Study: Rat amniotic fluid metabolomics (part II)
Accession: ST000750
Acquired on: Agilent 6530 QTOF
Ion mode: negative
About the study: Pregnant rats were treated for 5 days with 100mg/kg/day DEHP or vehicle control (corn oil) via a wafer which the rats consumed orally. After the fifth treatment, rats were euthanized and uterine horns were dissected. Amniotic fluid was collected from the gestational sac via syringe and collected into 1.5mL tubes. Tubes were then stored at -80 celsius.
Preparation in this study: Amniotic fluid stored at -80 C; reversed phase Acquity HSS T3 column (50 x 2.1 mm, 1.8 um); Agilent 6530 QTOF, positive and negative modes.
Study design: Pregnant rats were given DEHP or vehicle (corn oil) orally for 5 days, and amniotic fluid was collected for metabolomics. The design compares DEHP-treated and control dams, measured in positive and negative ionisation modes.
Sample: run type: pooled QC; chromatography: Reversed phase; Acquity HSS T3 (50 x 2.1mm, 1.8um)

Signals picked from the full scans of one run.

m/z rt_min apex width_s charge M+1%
718.288 21.98 3.3e3 3 1 34
599.367 21.98 3.3e3 4 1 27
660.259 21.98 2.8e3 4 1 48
646.290 21.98 2.6e3 3 1 32
602.302 21.98 2.4e3 3 1 37
674.277 21.98 2.3e3 3 1 51
724.303 21.98 2.3e3 3 1 45
516.288 21.98 1.8e3 4 1 34
507.330 21.98 1.1e3 3 - -
153.868 21.98 1.1e3 25 - -
583.327 21.98 1.0e3 3 - -
708.260 21.98 1.0e3 3 - -
714.270 21.98 1.0e3 4 - -
581.303 21.99 1.7e3 4 - -
680.317 21.99 1.1e3 4 1 53
160.842 21.99 2.9e3 34 1 20
558.239 21.99 1.4e3 4 - -
568.267 22.00 3.8e3 3 1 31
600.206 22.00 1.7e3 3 1 48
203.886 22.00 1.6e3 34 - -
380.263 22.00 1.6e3 8 - -
630.237 22.00 1.4e3 3 - -
164.836 22.00 1.4e3 34 - -
498.322 22.00 1.0e3 4 - -
492.113 22.00 9.7e2 10 - -
592.266 22.01 3.4e3 3 1 35
654.235 22.01 1.6e3 3 1 41
624.204 22.01 1.4e3 3 - -
582.236 22.02 1.3e3 2 - -
260.907 22.03 1.1e3 6 - -
300.902 22.03 1.0e3 16 - -
102.949 22.04 2.9e3 5 - -
299.235 22.04 2.8e3 4 - -
365.232 22.04 1.5e3 7 - -
313.236 22.04 1.0e3 3 - -
279.163 22.05 1.5e3 11 - -
494.108 22.05 1.2e3 8 - -
269.212 22.06 3.7e3 4 - -
219.846 22.06 1.0e3 4 - -
213.187 22.07 1.1e3 4 - -
225.185 22.07 1.0e3 6 - -
636.259 22.08 3.9e3 5 1 43
694.288 22.08 3.8e3 3 1 34
786.274 22.08 2.9e3 5 1 41
622.290 22.08 2.7e3 5 1 35
557.302 22.08 2.6e3 3 - -
700.304 22.08 2.6e3 4 1 31
762.274 22.08 1.9e3 4 1 37
854.262 22.08 1.6e3 5 1 44
684.261 22.08 1.4e3 5 - -
708.259 22.08 1.4e3 5 1 50
714.271 22.08 1.3e3 4 1 49
830.264 22.08 1.2e3 2 - -
225.065 22.08 1.1e3 5 - -
690.277 22.08 1.1e3 4 - -
768.288 22.08 9.3e2 3 - -
646.289 22.09 4.3e3 5 1 33
650.276 22.09 3.3e3 4 - -
102.935 22.09 1.9e3 3 - -
818.589 22.09 1.8e3 4 1 57
504.309 22.09 1.7e3 4 - -
386.197 22.09 1.6e3 4 - -
736.261 22.09 1.5e3 5 - -
776.246 22.09 1.1e3 4 - -
712.260 22.09 1.0e3 3 - -
387.218 22.09 5.1e3 4 - -
602.301 22.09 4.8e3 4 1 40
724.304 22.09 3.9e3 4 1 41
842.589 22.09 3.7e3 4 1 53
680.317 22.09 2.6e3 4 1 35
382.183 22.09 1.9e3 4 - -
742.276 22.09 1.5e3 4 1 44
585.341 22.09 1.3e3 4 - -
528.309 22.10 3.8e3 4 1 32
544.264 22.10 1.5e3 4 - -
333.220 22.10 1.5e3 9 1 36
403.212 22.10 1.2e3 3 - -
335.234 22.12 5.0e3 6 1 20
600.204 22.12 3.7e3 3 1 39
624.206 22.12 3.1e3 3 - -
273.185 22.12 2.8e3 3 - -
630.238 22.12 2.5e3 3 1 43
295.226 22.12 1.3e3 5 - -
722.225 22.12 1.3e3 2 - -
728.245 22.12 1.2e3 7 1 57
509.333 22.12 1.1e3 4 - -
428.180 22.12 9.6e2 4 - -
995.610 22.13 4.8e3 3 1 60
654.236 22.13 2.0e3 3 1 43
558.239 22.13 1.8e3 4 - -
443.244 22.14 2.4e3 3 - -
598.290 22.14 2.0e3 4 1 41
794.592 22.14 1.7e3 3 1 53
738.270 22.14 1.5e3 4 - -
498.187 22.14 1.4e3 6 - -
480.308 22.14 1.1e3 4 - -
298.159 22.14 1.1e3 8 - -
670.288 22.14 2.7e3 4 1 39
676.302 22.14 1.9e3 3 - -
265.156 22.14 9.7e2 4 - -
552.330 22.15 3.2e3 3 1 30
382.256 22.15 2.5e3 6 - -
155.866 22.15 1.1e3 5 - -
424.794 22.15 1.0e3 11 - -
527.296 22.16 1.7e3 2 - -
233.862 22.16 1.5e3 4 - -
380.266 22.16 1.4e3 6 - -
429.215 22.16 1.2e3 7 - -
357.217 22.16 9.4e2 9 - -
213.186 22.17 1.4e3 4 - -
435.232 22.17 1.1e3 6 - -
164.926 22.18 4.1e3 7 - -
201.889 22.18 2.4e3 8 - -
257.211 22.18 2.0e3 3 - -
131.047 22.18 1.9e3 47 - -
235.858 22.18 1.2e3 8 - -
300.902 22.18 1.0e3 6 - -
269.840 22.19 1.5e3 5 - -
956.980 22.19 1.2e3 8 - -
347.258 22.19 1.2e3 3 - -
260.908 22.19 1.0e3 7 - -
378.917 22.19 1.6e3 7 - -
198.930 22.19 1.5e3 7 - -
298.155 22.19 9.5e2 7 - -
102.947 22.20 2.8e3 5 - -
304.914 22.20 2.3e3 7 - -
232.914 22.21 1.6e3 7 - -
162.932 22.21 1.3e3 8 - -
184.913 22.21 1.0e3 2 - -
309.174 22.22 3.6e3 23 - -
207.836 22.22 2.7e3 7 - -
310.931 22.22 2.3e3 7 - -
233.859 22.22 1.7e3 4 - -
135.899 22.22 1.6e3 34 - -
279.866 22.22 1.4e3 8 - -
440.887 22.22 1.2e3 7 - -
271.836 22.22 1.1e3 6 - -
281.864 22.22 1.0e3 8 - -
508.874 22.22 9.9e2 6 - -
446.906 22.22 9.9e2 6 - -
205.840 22.23 2.7e3 7 - -
165.895 22.23 2.1e3 40 - -
516.155 22.23 1.7e3 8 1 47
492.113 22.23 1.7e3 8 - -
494.109 22.23 1.7e3 7 - -
203.886 22.23 1.5e3 8 - -
215.870 22.23 1.3e3 8 - -
506.130 22.23 1.3e3 8 - -
594.337 22.23 1.2e3 2 - -
508.121 22.23 1.1e3 5 - -
361.203 22.24 1.6e3 6 - -
604.315 22.24 1.1e3 2 - -
806.263 22.24 2.7e3 4 1 37
660.260 22.24 2.6e3 6 - -
170.870 22.24 1.6e3 50 - -
728.249 22.24 1.6e3 6 1 39
500.179 22.24 1.0e3 8 - -
668.275 22.24 9.9e2 3 - -
738.275 22.25 5.0e3 5 1 37
666.276 22.25 2.2e3 6 - -
429.230 22.25 1.6e3 3 - -
690.255 22.25 1.3e3 5 - -
694.264 22.25 1.3e3 5 1 56
243.889 22.25 1.2e3 18 - -
180.899 22.25 1.1e3 17 - -
473.152 22.25 1.0e3 14 - -
710.244 22.25 1.0e3 4 - -
89.024 22.25 9.4e2 4 - -
159.947 22.26 3.3e3 5 - -
115.956 22.26 2.6e3 5 - -
179.055 22.26 1.9e3 5 - -
231.930 22.26 1.5e3 8 - -
640.259 22.26 1.4e3 4 1 48
85.947 22.26 1.3e3 5 - -
766.558 22.26 1.2e3 2 1 46
481.188 22.26 1.1e3 4 1 49
688.263 22.27 2.2e3 5 - -
537.089 22.27 1.2e3 3 - -
300.258 22.27 1.2e3 4 - -
467.173 22.27 1.0e3 5 1 49
807.271 22.27 1.0e3 5 - -
225.062 22.27 1.0e3 9 - -
661.265 22.27 9.6e2 5 - -
634.334 22.28 2.5e3 3 1 38
744.292 22.28 2.3e3 6 - -
520.266 22.28 2.2e3 4 1 33
295.228 22.28 1.6e3 4 - -
413.242 22.28 1.6e3 4 - -
471.158 22.28 1.2e3 13 - -
552.203 22.28 1.0e3 3 - -
556.318 22.29 4.2e3 3 1 41
450.271 22.29 2.0e3 3 - -
973.627 22.29 1.9e3 3 - -
662.263 22.29 1.1e3 6 - -
624.289 22.29 1.0e3 4 - -
500.183 22.29 9.8e2 4 - -
155.004 22.29 9.7e2 15 - -
796.234 22.29 9.6e2 5 - -
153.869 22.29 1.4e3 19 - -
201.889 22.30 2.7e3 9 - -
